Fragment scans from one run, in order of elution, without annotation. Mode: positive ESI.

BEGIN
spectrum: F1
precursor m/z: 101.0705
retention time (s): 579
101.068: 100
78.057: 19
END

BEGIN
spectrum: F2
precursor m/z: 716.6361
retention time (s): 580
716.641: 81
696.995: 26
578.481: 21
405.259: 24
360.263: 23
310.281: 42
309.279: 100
226.957: 20
119.085: 29
117.091: 24
END

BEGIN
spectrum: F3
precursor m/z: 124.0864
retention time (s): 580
124.086: 100
107.063: 8
END

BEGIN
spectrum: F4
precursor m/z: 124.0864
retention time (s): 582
124.122: 8
124.087: 100
124.036: 11
123.087: 19
END

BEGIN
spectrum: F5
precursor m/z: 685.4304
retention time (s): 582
685.435: 100
621.419: 23
447.285: 25
344.891: 23
281.244: 35
233.170: 29
175.133: 24
173.161: 20
117.094: 41
115.076: 24
END

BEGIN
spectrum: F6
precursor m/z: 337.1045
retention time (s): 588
337.103: 100
335.186: 21
237.146: 17
101.084: 19
93.015: 4
END

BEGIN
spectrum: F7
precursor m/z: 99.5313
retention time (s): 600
98.005: 28
97.028: 33
97.009: 29
96.990: 25
89.003: 48
88.022: 100
88.006: 56
84.063: 9
79.070: 9
79.018: 56
END

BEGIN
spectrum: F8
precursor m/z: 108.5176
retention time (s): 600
107.018: 26
100.014: 97
98.013: 100
95.029: 85
78.996: 77
END

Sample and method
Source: Homo sapiens
MS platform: maXis
Run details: material: skin swab, chest; time: Week 7; clinical group: healthy; method: reverse phase C18, positive ESI, Maxis Impact II
Study: Lululemon clothes study
Accession: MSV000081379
